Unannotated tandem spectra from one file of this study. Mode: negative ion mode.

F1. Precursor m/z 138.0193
<moz>99.0411</moz>
<h>999</h>

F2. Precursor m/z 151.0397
<moz>133.0677 151.0416</moz>
<h>335 999</h>

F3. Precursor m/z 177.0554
<moz>123.0796 149.0605 149.0943 151.0423 177.0533</moz>
<h>182 422 118 999 365</h>

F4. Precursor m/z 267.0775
<moz>96.9587 135.0819 137.0603 170.0045 257.1166</moz>
<h>360 299 230 999 274</h>

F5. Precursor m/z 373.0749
<moz>96.9585 135.0787 170.0036 285.1383 309.1476 317.1512 331.1239 335.1596 345.1607 363.1773 365.1751 367.1688</moz>
<h>204 175 999 92 98 180 117 145 235 109 103 126</h>

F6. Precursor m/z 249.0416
<moz>109.0646 114.0556 123.0466 227.0674 229.1228 243.1192</moz>
<h>114 999 340 175 189 175</h>

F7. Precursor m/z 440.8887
<moz>86.9766 102.9703 112.9852 114.9882 118.9663 120.9372 130.9660 146.9602 158.9781 174.9556 226.9653 242.9429</moz>
<h>108 47 126 397 51 76 509 152 500 999 112 67</h>

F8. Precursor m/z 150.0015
<moz>91.0037 137.0613 150.0025</moz>
<h>149 154 999</h>

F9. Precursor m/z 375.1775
<moz>114.0562</moz>
<h>999</h>

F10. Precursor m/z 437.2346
<moz>116.0711 156.1390 178.0786 179.0860 192.0815 235.0986 276.1484 304.1566 338.0920 350.1607 391.2021 434.2193 437.2384</moz>
<h>191 58 213 815 166 97 108 149 90 435 89 999 227</h>

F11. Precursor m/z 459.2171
<moz>193.0849 207.0919 276.1484 305.1589 350.1607 435.2241 456.2014</moz>
<h>84 101 253 97 999 749 489</h>

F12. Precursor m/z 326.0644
<moz>149.0925 163.0751 175.0760 203.1061 210.0512 236.0134 243.0310 250.0674 258.0570 263.0379 269.1491 273.1219 278.0611 321.1287 326.0650</moz>
<h>120 86 116 83 83 183 205 999 428 817 49 178 997 84 666</h>

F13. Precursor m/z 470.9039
<moz>86.9766 112.9852 114.9882 120.9372 130.9660 146.9602 148.9490 150.9475 158.9781 164.9277 174.9556 226.9653 242.9429 272.9588 288.9370 294.8858 304.9141 418.8937</moz>
<h>108 126 521 76 509 152 125 67 676 203 999 163 67 233 430 76 328 87</h>

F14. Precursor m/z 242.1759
<moz>149.0618 151.0744 175.0766 229.1214 242.1764</moz>
<h>325 333 304 95 999</h>

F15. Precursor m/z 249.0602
<moz>229.1221 242.1761 249.0591</moz>
<h>112 263 999</h>

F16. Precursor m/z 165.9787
<moz>96.9603 123.0822 147.0834</moz>
<h>999 150 302</h>

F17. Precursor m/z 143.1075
<moz>123.0436</moz>
<h>999</h>

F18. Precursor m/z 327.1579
<moz>121.0653 123.0451 136.0525 137.0602 145.0648 149.0604 151.0754 163.0759 177.0922 201.0926 203.1071 270.1263 284.1417 285.1493 299.1652 309.1492 324.1361 327.1598</moz>
<h>61 129 69 85 28 155 35 47 31 36 25 46 52 160 151 30 42 999</h>

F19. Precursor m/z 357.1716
<moz>176.0828 339.1583</moz>
<h>301 999</h>

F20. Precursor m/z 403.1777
<moz>121.0653 133.0656 151.0754 175.0759 185.0615 191.1068 215.1060 243.1363 255.1737 271.1309 321.1601 325.1423</moz>
<h>999 356 954 133 374 253 70 109 108 302 114 286</h>

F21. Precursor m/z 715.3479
<moz>121.0653 123.0451 125.0604 136.0525 137.0602 149.0604 163.0759 270.1263 284.1417 285.1493 299.1652 324.1361 327.1598</moz>
<h>61 129 42 69 85 161 47 46 52 160 155 42 999</h>

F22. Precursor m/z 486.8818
<moz>86.9766 112.9852 114.9882 120.9372 130.9660 146.9602 148.9490 150.9475 158.9781 164.9277 174.9556 226.9653 242.9429 272.9588 288.9370 294.8858 304.9141 418.8937</moz>
<h>108 126 521 76 509 152 125 67 676 203 999 163 67 233 430 76 328 77</h>

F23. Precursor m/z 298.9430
<moz>79.9568 161.0988 257.1491 291.1597 298.9418</moz>
<h>114 143 71 77 999</h>

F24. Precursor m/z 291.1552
<moz>161.0975</moz>
<h>999</h>

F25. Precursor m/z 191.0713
<moz>95.0488 97.0654 107.0498 109.0647 112.9861 123.0817 125.0600 126.0667 135.0802 137.0599 147.0809 161.0509 174.0676 189.0908</moz>
<h>55 72 118 44 107 117 999 62 92 102 89 47 76 369</h>

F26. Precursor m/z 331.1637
<moz>112.9854 127.0675 279.1398 301.1791</moz>
<h>527 74 691 999</h>

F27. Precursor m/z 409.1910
<moz>125.0606 189.0918 282.1256 297.1491 315.1599 331.1911 407.2076</moz>
<h>122 80 321 350 89 999 170</h>

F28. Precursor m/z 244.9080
<moz>96.9618 203.1085 207.1099 244.9108</moz>
<h>999 208 555 484</h>

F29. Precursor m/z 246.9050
<moz>96.9618 203.1085 207.1099 244.9108</moz>
<h>999 208 555 484</h>

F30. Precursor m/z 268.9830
<moz>244.9080 246.9040 249.1436 259.1339</moz>
<h>450 999 250 223</h>

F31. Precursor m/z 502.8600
<moz>86.9766 112.9852 114.9882 120.9372 130.9660 146.9602 148.9490 150.9475 158.9781 164.9277 174.9556 226.9653 242.9429 272.9588 288.9370 294.8858 304.9141 418.8937</moz>
<h>108 126 521 76 509 152 125 67 676 203 999 163 67 233 430 76 328 77</h>

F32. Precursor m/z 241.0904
<moz>225.0565 241.0893</moz>
<h>51 999</h>

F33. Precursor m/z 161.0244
<moz>117.0343 152.0336 161.0244</moz>
<h>188 13 999</h>

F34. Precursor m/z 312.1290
<moz>241.0907 255.0948 312.1289</moz>
<h>20 377 999</h>

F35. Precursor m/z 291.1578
<moz>250.0638</moz>
<h>999</h>

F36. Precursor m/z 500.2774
<moz>96.9596 233.0288 263.0740 378.2470</moz>
<h>45 574 999 45</h>

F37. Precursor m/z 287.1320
<moz>287.1353</moz>
<h>999</h>

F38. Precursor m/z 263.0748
<moz>96.9608 233.0272 263.0752</moz>
<h>77 848 999</h>

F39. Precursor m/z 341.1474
<moz>233.0272 263.0752 287.1333</moz>
<h>738 999 61</h>

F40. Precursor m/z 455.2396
<moz>96.9603 250.0662 269.1505 278.0586 323.1310 328.0522 349.2007 373.1940 381.1808 455.2397</moz>
<h>85 282 24 237 48 15 28 25 13 999</h>

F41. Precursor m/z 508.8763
<moz>86.9766 102.9703 112.9852 118.9663 120.9372 130.9660 136.9276 146.9602 158.9781 164.9277 226.9653 242.9429</moz>
<h>212 93 247 100 149 999 54 299 981 398 220 132</h>

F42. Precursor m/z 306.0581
<moz>210.0505 216.0098 233.0273 236.0145 243.0309 250.0664 258.0556 263.0388 263.0739 264.0729 278.0596 306.0585</moz>
<h>94 59 592 398 138 888 87 376 999 89 768 220</h>

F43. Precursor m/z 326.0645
<moz>170.0283 171.0300 236.0145 250.0664 263.0388 278.0596 319.0870 326.0648</moz>
<h>739 73 48 106 45 92 999 157</h>

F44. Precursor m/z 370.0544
<moz>170.0283 171.0300 236.0145 250.0664 263.0388 278.0596 319.0870 326.0648</moz>
<h>739 73 48 106 45 92 999 157</h>

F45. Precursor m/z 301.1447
<moz>301.1466</moz>
<h>999</h>

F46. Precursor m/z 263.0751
<moz>233.0291 263.0743</moz>
<h>274 999</h>

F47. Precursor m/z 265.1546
<moz>123.0796</moz>
<h>999</h>

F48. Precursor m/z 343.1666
<moz>135.0811 205.0884 222.0702 247.1116 279.1100 289.1241 311.1331</moz>
<h>942 125 184 319 999 375 875</h>

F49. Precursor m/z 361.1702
<moz>135.0811 205.0884 247.1116 275.1082 289.1241 311.1331 337.1746</moz>
<h>999 133 338 166 398 928 244</h>

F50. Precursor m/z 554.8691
<moz>86.9766 104.9581 112.9852 114.9882 120.9372 130.9660 146.9602 148.9490 150.9475 158.9781 164.9277 174.9556 226.9653 242.9429 288.9370 294.8858 304.9141 434.8725</moz>
<h>108 66 126 521 76 509 152 125 67 676 203 999 163 67 296 76 328 64</h>

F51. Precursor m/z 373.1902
<moz>277.0867 291.1031 292.1103 295.1294 307.1340 325.1450 327.1562 345.1521 345.1997 361.1821</moz>
<h>61 45 342 75 521 226 85 92 47 999</h>

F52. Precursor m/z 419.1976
<moz>112.9861 135.0811 205.0884 222.0702 247.1116 279.1100 289.1241 311.1331 399.1911</moz>
<h>499 942 125 184 319 999 375 875 156</h>

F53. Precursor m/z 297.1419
<moz>96.9605 297.1375</moz>
<h>639 999</h>

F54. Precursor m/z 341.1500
<moz>218.0297 323.1677 341.1478</moz>
<h>221 285 999</h>

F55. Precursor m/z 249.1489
<moz>249.1468</moz>
<h>999</h>

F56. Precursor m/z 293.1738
<moz>221.1536 293.1749</moz>
<h>999 622</h>

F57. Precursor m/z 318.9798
<moz>203.1085 221.1538</moz>
<h>393 999</h>

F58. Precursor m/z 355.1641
<moz>221.1538</moz>
<h>999</h>

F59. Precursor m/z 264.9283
<moz>70.9984 86.9763 102.9695 104.9588 114.9883 120.9372 130.9662 138.9196 146.9603 148.9493 150.9476 158.9785 164.9275 166.9241 174.9559 175.9593 226.9656 262.9302</moz>
<h>45 68 43 52 566 48 512 47 122 164 54 617 188 42 999 52 112 89</h>

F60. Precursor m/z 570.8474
<moz>86.9766 104.9581 112.9852 114.9882 120.9372 130.9660 146.9602 148.9490 150.9475 158.9781 164.9277 174.9556 226.9653 242.9429 288.9370 294.8858 304.9141 434.8725</moz>
<h>108 66 126 521 76 509 152 125 67 676 203 999 163 67 296 76 328 64</h>

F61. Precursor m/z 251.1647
<moz>131.0093 183.0153</moz>
<h>819 999</h>

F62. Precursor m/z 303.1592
<moz>303.1624</moz>
<h>999</h>

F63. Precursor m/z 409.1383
<moz>96.9591 161.0219 295.1303 341.1813 355.1686 407.1379</moz>
<h>64 173 561 40 45 999</h>

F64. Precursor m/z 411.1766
<moz>161.0219 295.1303 407.1379</moz>
<h>173 561 999</h>

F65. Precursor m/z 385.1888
<moz>112.9849 161.0237 295.1293 341.1818</moz>
<h>226 395 999 119</h>

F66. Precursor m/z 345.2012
<moz>136.0531 301.2168</moz>
<h>248 999</h>

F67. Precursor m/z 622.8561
<moz>86.9766 104.9581 112.9852 114.9882 116.9860 120.9372 130.9660 146.9602 150.9475 158.9781 164.9277 174.9556 226.9653 242.9429 288.9370 294.8858 304.9141 434.8725</moz>
<h>108 66 126 397 60 76 509 152 67 676 203 999 112 67 296 76 328 64</h>

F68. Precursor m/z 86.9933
<moz>70.9982 86.9938</moz>
<h>999 347</h>

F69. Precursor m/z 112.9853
<moz>102.9672 112.9846</moz>
<h>273 999</h>

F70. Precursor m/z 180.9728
<moz>102.9672 112.9846 118.9663 146.9601</moz>
<h>273 999 209 713</h>

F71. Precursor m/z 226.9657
<moz>70.9984 86.9769 102.9672 112.9846 118.9663 120.9386 130.9657 146.9601 166.9251 174.9557 226.9644</moz>
<h>63 131 84 306 64 92 706 218 67 999 94</h>

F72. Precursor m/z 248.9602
<moz>86.9769 102.9672 112.9846 114.9887 118.9663 120.9386 130.9657 146.9601 158.9783 174.9557 226.9644 242.9430</moz>
<h>131 84 306 490 64 92 706 218 513 999 94 120</h>

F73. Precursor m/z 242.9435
<moz>86.9769 102.9672 112.9846 118.9663 130.9657 146.9601 174.9557 242.9430</moz>
<h>131 84 306 64 706 218 999 120</h>

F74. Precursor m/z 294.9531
<moz>86.9769 102.9672 104.9575 112.9846 114.9887 120.9386 130.9657 146.9601 148.9495 150.9477 158.9783 160.9769 164.9276 166.9251 174.9557 226.9644 242.9430 288.9363</moz>
<h>131 84 80 306 490 92 706 218 171 80 513 94 273 67 999 94 120 236</h>
